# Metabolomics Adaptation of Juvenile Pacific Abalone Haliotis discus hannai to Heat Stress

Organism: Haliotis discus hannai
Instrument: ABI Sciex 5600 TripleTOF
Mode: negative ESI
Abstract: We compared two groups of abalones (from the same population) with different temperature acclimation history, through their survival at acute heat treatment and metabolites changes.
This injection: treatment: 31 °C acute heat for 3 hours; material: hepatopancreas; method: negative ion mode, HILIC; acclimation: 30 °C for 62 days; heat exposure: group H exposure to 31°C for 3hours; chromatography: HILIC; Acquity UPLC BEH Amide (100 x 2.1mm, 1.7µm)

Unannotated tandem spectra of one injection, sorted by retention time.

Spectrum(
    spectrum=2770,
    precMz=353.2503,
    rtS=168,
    masses=[43.016, 57.973, 59.015, 61.992, 74.025, 83.048, 96.962, 99.078, 111.083, 115.041, 126.988, 130.051, 142.065, 155.061, 165.108, 171.096, 193.123, 209.115, 219.181, 291.209, 309.196, 317.174],
    heights=[333, 667, 667, 333, 667, 333, 667, 333, 333, 333, 333, 333, 333, 333, 333, 333, 1000, 667, 667, 667, 1000, 667]
)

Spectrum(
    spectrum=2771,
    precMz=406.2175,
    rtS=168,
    masses=[128.038, 132.059, 147.053, 152.068, 164.075, 180.067, 182.083, 186.126, 210.120, 211.116, 228.134, 233.166, 254.961, 277.152, 290.178, 309.213, 314.192, 324.159, 332.194, 370.228, 376.181, 388.192],
    heights=[150, 100, 150, 150, 978, 100, 150, 250, 250, 100, 150, 100, 150, 200, 333, 100, 100, 100, 298, 200, 1000, 100]
)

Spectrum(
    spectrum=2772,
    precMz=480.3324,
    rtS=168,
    masses=[224.070, 242.078, 255.231, 277.161, 319.131, 376.184, 462.986],
    heights=[31, 47, 1000, 31, 31, 31, 31]
)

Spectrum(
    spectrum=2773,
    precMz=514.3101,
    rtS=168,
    masses=[464.306],
    heights=[1000]
)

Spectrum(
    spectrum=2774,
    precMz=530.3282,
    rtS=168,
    masses=[242.078, 255.233, 333.278, 480.312, 514.290],
    heights=[40, 1000, 129, 854, 104]
)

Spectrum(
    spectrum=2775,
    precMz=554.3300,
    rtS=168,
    masses=[242.078, 255.231, 277.215, 279.233, 480.305, 504.310],
    heights=[23, 50, 22, 1000, 48, 751]
)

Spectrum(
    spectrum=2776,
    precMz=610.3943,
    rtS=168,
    masses=[224.068, 242.078, 255.235, 277.211, 279.231, 335.298, 480.296, 504.303, 558.350, 560.371],
    heights=[22, 28, 39, 22, 1000, 363, 45, 808, 40, 696]
)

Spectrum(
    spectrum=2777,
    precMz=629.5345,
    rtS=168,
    masses=[138.032, 330.247, 335.298, 555.322, 558.343, 560.374, 627.561],
    heights=[542, 94, 236, 189, 94, 1000, 94]
)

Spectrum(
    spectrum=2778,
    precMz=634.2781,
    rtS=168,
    masses=[92.927, 335.300, 359.291, 372.182, 558.184, 560.374, 582.345, 584.239, 584.381, 588.274, 598.266, 629.506],
    heights=[1000, 97, 58, 39, 39, 310, 156, 39, 58, 39, 39, 444]
)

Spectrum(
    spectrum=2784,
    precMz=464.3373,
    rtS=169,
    masses=[78.961, 120.018, 121.989, 124.011, 140.008, 142.966, 152.993, 166.021, 193.971, 196.038, 197.983, 214.095, 248.974, 250.981, 253.210, 267.266, 282.103, 328.230, 364.289, 403.257, 420.294, 421.266],
    heights=[313, 32, 32, 32, 243, 65, 32, 32, 32, 1000, 32, 32, 32, 32, 32, 345, 32, 32, 32, 162, 65, 65]
)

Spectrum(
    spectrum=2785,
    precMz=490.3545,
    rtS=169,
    masses=[78.958, 140.013, 196.038, 293.284, 429.279, 464.309],
    heights=[170, 234, 1000, 266, 156, 132]
)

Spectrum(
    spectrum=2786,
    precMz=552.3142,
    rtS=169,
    masses=[242.084, 277.218, 490.333, 502.289],
    heights=[28, 1000, 112, 522]
)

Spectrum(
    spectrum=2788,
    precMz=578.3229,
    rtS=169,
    masses=[59.014, 224.064, 242.078, 257.224, 277.215, 279.234, 301.214, 302.215, 303.235, 502.292, 504.307, 526.291, 528.308],
    heights=[30, 31, 70, 38, 36, 1000, 587, 37, 756, 22, 953, 525, 716]
)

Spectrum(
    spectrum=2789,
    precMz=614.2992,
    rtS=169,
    masses=[59.011, 92.927, 94.923, 96.922, 152.994, 242.084, 257.242, 279.229, 301.222, 302.218, 303.230, 457.235, 504.310, 526.288, 528.318, 542.236, 562.372, 564.250, 568.266, 578.282, 578.391, 586.285],
    heights=[23, 445, 657, 68, 90, 45, 45, 373, 833, 45, 769, 90, 745, 651, 1000, 45, 68, 45, 113, 68, 45, 68]
)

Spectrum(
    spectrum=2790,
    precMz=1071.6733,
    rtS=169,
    masses=[92.928, 94.933, 152.993, 277.218, 303.230, 480.312, 500.747, 502.283, 504.300, 526.288, 528.305, 529.255, 530.297, 550.270, 551.266, 552.286, 553.294, 554.296, 556.313, 576.280, 578.279, 1021.634],
    heights=[78, 78, 78, 78, 155, 232, 78, 387, 387, 502, 155, 78, 437, 155, 155, 1000, 155, 766, 155, 727, 232, 232]
)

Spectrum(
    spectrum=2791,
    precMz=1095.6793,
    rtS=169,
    masses=[279.238, 301.200, 502.289, 504.307, 526.291, 527.298, 528.289, 530.287, 552.286, 552.587, 553.294, 554.296, 556.286, 574.268, 576.277, 577.299, 578.289, 1021.652, 1043.590, 1045.615, 1057.482, 1071.618],
    heights=[38, 38, 152, 467, 284, 38, 114, 38, 251, 38, 38, 1000, 38, 38, 995, 38, 316, 38, 38, 114, 38, 76]
)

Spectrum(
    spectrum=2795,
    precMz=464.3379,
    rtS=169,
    masses=[78.961, 140.009, 152.991, 196.038, 267.264, 403.265, 421.266],
    heights=[182, 279, 25, 1000, 344, 214, 32]
)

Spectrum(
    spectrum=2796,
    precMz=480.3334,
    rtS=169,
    masses=[78.959, 140.016, 196.036, 224.068, 242.076, 255.233, 267.266, 403.259, 407.986, 444.186, 464.315],
    heights=[29, 43, 57, 29, 29, 869, 92, 72, 29, 29, 1000]
)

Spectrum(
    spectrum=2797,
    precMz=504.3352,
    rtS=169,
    masses=[242.086, 255.228, 279.236, 307.264],
    heights=[33, 59, 1000, 317]
)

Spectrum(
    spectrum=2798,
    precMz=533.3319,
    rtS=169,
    masses=[140.006, 214.052, 224.072, 242.082, 255.233, 256.240, 279.231, 307.256, 308.267, 335.300, 336.294, 480.309, 481.307, 483.325, 489.275, 504.300, 515.237, 533.336],
    heights=[33, 33, 33, 49, 573, 943, 242, 140, 65, 495, 1000, 49, 841, 81, 33, 33, 33, 239]
)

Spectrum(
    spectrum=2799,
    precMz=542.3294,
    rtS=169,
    masses=[256.231, 267.232, 336.294, 481.316, 492.305],
    heights=[47, 1000, 47, 39, 666]
)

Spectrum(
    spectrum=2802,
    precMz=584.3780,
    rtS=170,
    masses=[275.200, 277.218, 309.280, 500.288, 502.295, 532.341, 534.349],
    heights=[33, 365, 244, 22, 306, 57, 1000]
)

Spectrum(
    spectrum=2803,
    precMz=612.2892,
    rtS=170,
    masses=[92.928, 94.925, 122.972, 309.275, 335.295, 463.280, 532.350, 534.359, 560.367, 562.268, 562.388, 566.261, 568.192, 576.297],
    heights=[342, 261, 26, 269, 53, 26, 40, 1000, 93, 40, 40, 40, 26, 26]
)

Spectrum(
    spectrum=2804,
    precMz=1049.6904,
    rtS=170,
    masses=[92.924, 94.923, 140.972, 279.234, 478.287, 480.318, 481.267, 482.319, 502.289, 504.303, 528.305, 529.310, 530.303, 531.316, 532.311, 533.320, 553.291, 554.296, 555.309, 556.296, 560.367, 764.670],
    heights=[43, 87, 43, 87, 87, 174, 43, 43, 87, 174, 130, 87, 589, 130, 349, 87, 87, 1000, 87, 130, 130, 87]
)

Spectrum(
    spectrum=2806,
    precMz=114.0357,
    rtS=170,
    masses=[42.002, 79.961, 81.950],
    heights=[500, 500, 1000]
)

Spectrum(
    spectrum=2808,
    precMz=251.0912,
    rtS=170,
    masses=[92.025, 108.019, 135.031, 161.047],
    heights=[37, 41, 1000, 104]
)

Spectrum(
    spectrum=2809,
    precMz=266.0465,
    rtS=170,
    masses=[59.014, 79.959, 80.965, 91.029, 92.028, 96.965, 106.983, 108.018, 124.007, 133.991, 135.032, 136.011, 150.024, 161.047, 162.023, 174.032, 180.033, 192.033, 204.035, 206.013, 208.031, 251.078],
    heights=[25, 76, 128, 25, 25, 25, 51, 102, 25, 25, 1000, 531, 128, 310, 432, 25, 51, 51, 25, 338, 25, 128]
)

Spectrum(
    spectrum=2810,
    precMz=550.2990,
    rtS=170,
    masses=[242.080, 275.202, 500.278],
    heights=[21, 1000, 504]
)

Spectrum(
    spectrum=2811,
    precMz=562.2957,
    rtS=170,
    masses=[275.202, 277.215, 287.203, 500.281, 512.278],
    heights=[1000, 22, 65, 598, 36]
)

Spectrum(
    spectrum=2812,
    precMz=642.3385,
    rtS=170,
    masses=[92.928, 94.923, 122.983, 124.994, 126.989, 142.961, 146.859, 279.238, 287.213, 303.237, 331.267, 445.217, 458.224, 474.281, 482.309, 500.215, 502.276, 512.268, 518.256, 560.241, 562.261, 604.347],
    heights=[1000, 69, 69, 274, 69, 69, 137, 69, 69, 69, 69, 69, 69, 69, 69, 69, 137, 137, 69, 69, 69, 137]
)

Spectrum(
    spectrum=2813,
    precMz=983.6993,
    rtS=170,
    masses=[122.967, 140.059, 229.107, 290.799, 303.227, 331.195, 349.255, 441.288, 458.296, 464.314, 465.320, 466.315, 467.348, 468.308, 485.184, 488.321, 490.329, 500.284, 582.270, 642.320, 731.007, 947.492],
    heights=[65, 65, 65, 65, 65, 65, 65, 65, 65, 1000, 226, 302, 75, 65, 65, 151, 151, 65, 75, 75, 75, 75]
)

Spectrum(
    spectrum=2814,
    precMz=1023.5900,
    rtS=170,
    masses=[78.957, 153.007, 329.209, 464.311, 465.314, 466.312, 478.296, 480.317, 483.254, 490.342, 500.291, 502.282, 504.281, 506.319, 507.302, 508.265, 526.297, 528.282, 529.264, 530.309, 539.259, 983.651],
    heights=[104, 104, 104, 314, 209, 104, 523, 209, 418, 104, 209, 104, 104, 523, 209, 104, 104, 1000, 104, 523, 104, 209]
)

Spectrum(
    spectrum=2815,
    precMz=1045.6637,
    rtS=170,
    masses=[255.224, 275.202, 331.254, 478.299, 480.314, 500.272, 501.281, 502.298, 504.272, 506.312, 526.297, 526.594, 527.301, 528.285, 529.313, 530.303, 550.273, 551.263, 552.289, 995.619, 1023.557, 1023.669],
    heights=[45, 91, 45, 361, 227, 522, 91, 181, 45, 45, 181, 45, 91, 1000, 136, 827, 663, 91, 903, 136, 587, 181]
)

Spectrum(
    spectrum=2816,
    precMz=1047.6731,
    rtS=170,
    masses=[277.220, 329.247, 476.313, 478.296, 480.299, 500.275, 501.288, 502.301, 503.303, 504.316, 526.297, 528.295, 529.303, 530.303, 532.298, 550.293, 551.273, 552.283, 553.297, 554.289, 997.646, 1045.601],
    heights=[69, 35, 69, 104, 234, 173, 69, 265, 104, 139, 69, 330, 69, 980, 248, 104, 69, 1000, 139, 346, 69, 139]
)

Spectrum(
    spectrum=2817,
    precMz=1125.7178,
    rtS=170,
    masses=[92.927, 94.923, 464.296, 480.293, 500.269, 502.292, 504.294, 528.256, 530.309, 532.292, 550.273, 552.269, 553.304, 554.289, 555.299, 556.312, 584.354, 606.349, 607.315, 608.355, 1047.661, 1073.702],
    heights=[200, 200, 200, 200, 200, 800, 200, 200, 1000, 400, 400, 1000, 400, 800, 400, 600, 400, 400, 400, 600, 600, 400]
)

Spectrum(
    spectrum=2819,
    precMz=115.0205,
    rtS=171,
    masses=[41.005, 41.875, 42.002, 97.934],
    heights=[51, 51, 1000, 59]
)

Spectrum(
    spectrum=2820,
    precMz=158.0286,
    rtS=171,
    masses=[41.998],
    heights=[1000]
)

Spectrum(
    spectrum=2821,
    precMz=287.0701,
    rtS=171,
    masses=[135.032, 161.047, 251.078],
    heights=[1000, 111, 658]
)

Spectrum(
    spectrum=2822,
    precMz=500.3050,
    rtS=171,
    masses=[214.047, 259.240, 303.232],
    heights=[20, 35, 1000]
)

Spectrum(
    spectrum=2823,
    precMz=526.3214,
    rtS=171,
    masses=[214.047, 285.256, 303.232, 329.249],
    heights=[28, 34, 382, 1000]
)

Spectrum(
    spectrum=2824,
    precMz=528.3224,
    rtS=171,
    masses=[242.078, 253.218, 303.230, 329.247, 330.252, 331.264, 478.290],
    heights=[20, 1000, 52, 97, 21, 313, 443]
)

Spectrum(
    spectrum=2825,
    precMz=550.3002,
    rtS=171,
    masses=[275.202, 500.275],
    heights=[1000, 432]
)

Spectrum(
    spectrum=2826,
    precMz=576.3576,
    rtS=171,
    masses=[59.015, 168.042, 242.075, 275.200, 276.201, 277.217, 301.217, 500.275, 502.295, 526.288],
    heights=[58, 33, 43, 1000, 24, 893, 194, 728, 643, 227]
)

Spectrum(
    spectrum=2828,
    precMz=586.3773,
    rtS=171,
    masses=[92.927, 309.277, 532.327, 534.359, 536.352],
    heights=[30, 204, 22, 1000, 98]
)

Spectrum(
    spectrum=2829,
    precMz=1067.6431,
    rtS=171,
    masses=[275.202, 309.274, 311.282, 500.262, 501.291, 502.282, 524.288, 526.304, 534.356, 536.349, 550.267, 551.289, 552.279, 553.290, 1017.604],
    heights=[32, 154, 48, 382, 48, 255, 32, 32, 886, 107, 1000, 90, 802, 32, 32]
)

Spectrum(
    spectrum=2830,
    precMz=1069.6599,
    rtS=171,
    masses=[303.234, 500.275, 501.281, 502.295, 526.297, 550.263, 551.273, 552.269, 553.261, 554.286, 1067.559],
    heights=[69, 1000, 27, 115, 173, 97, 45, 370, 36, 151, 27]
)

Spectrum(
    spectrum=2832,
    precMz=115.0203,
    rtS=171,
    masses=[41.006, 42.001],
    heights=[51, 1000]
)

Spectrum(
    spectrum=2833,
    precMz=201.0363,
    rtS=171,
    masses=[41.999, 72.009, 87.017, 97.002, 114.033, 115.016],
    heights=[1000, 50, 25, 62, 24, 243]
)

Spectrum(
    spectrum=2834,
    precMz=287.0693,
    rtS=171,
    masses=[135.031, 161.046, 251.078],
    heights=[1000, 111, 672]
)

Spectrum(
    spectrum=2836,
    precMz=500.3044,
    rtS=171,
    masses=[214.047, 259.244, 303.232],
    heights=[20, 31, 1000]
)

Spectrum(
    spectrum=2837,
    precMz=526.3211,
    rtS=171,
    masses=[214.045, 251.198, 285.256, 303.234, 329.249],
    heights=[27, 22, 29, 418, 1000]
)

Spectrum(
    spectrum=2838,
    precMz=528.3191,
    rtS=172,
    masses=[224.068, 242.075, 253.218, 303.232, 329.249, 331.259, 478.293, 528.314],
    heights=[20, 20, 1000, 90, 147, 70, 544, 31]
)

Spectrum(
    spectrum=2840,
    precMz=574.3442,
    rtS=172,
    masses=[59.013, 231.215, 242.080, 253.214, 255.230, 275.202, 303.242, 478.296, 480.302, 500.278],
    heights=[55, 27, 50, 110, 73, 1000, 42, 88, 37, 669]
)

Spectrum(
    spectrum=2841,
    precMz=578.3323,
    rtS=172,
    masses=[224.068, 303.232, 526.294, 528.307],
    heights=[25, 379, 23, 1000]
)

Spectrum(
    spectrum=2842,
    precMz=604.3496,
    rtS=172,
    masses=[303.234, 329.246, 528.307, 554.322],
    heights=[49, 211, 143, 1000]
)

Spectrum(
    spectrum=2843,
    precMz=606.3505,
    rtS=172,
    masses=[224.068, 329.249, 330.249, 331.261, 532.340, 554.325, 556.335],
    heights=[31, 320, 25, 39, 77, 1000, 177]
)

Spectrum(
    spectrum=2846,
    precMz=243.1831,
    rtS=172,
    masses=[42.000, 59.017, 68.994, 79.956, 80.966, 82.030, 96.960, 106.985, 129.104, 130.086, 138.970, 166.015, 199.180, 225.007],
    heights=[35, 23, 23, 107, 78, 23, 1000, 23, 23, 35, 302, 23, 35, 23]
)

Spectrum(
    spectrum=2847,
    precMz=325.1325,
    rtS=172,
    masses=[42.000, 79.961, 80.965, 82.032, 94.978, 96.965, 100.037, 101.059, 122.975, 124.040, 130.091, 138.975, 141.085, 144.067, 154.021, 155.026, 157.013, 162.989, 164.983, 181.095, 183.012, 243.014],
    heights=[53, 79, 53, 26, 105, 26, 274, 26, 1000, 26, 26, 53, 26, 323, 53, 26, 26, 26, 53, 26, 53, 53]
)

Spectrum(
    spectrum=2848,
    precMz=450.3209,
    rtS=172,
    masses=[78.958, 122.006, 140.012, 144.067, 152.996, 166.031, 196.037, 224.066, 253.254, 325.177, 389.244, 407.253],
    heights=[301, 21, 317, 21, 21, 21, 1000, 31, 511, 21, 185, 21]
)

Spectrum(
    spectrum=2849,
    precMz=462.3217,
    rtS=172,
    masses=[59.012, 78.961, 122.974, 127.033, 140.009, 145.064, 152.994, 161.078, 166.010, 196.037, 204.077, 224.070, 241.068, 242.071, 253.256, 265.250, 274.081, 277.089, 302.992, 389.255, 401.249, 450.295],
    heights=[26, 129, 26, 26, 333, 26, 52, 26, 26, 821, 26, 26, 26, 52, 77, 406, 26, 26, 26, 52, 317, 1000]
)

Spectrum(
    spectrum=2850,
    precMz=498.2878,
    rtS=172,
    masses=[214.049, 257.228, 301.216],
    heights=[38, 99, 1000]
)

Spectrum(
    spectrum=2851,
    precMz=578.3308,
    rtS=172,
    masses=[224.070, 301.216, 303.232, 526.290, 528.307],
    heights=[32, 152, 396, 136, 1000]
)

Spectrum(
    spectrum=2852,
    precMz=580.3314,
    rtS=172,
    masses=[224.070, 281.252, 303.232, 305.244, 506.321, 526.297, 528.307, 530.322],
    heights=[34, 23, 348, 60, 65, 26, 1000, 211]
)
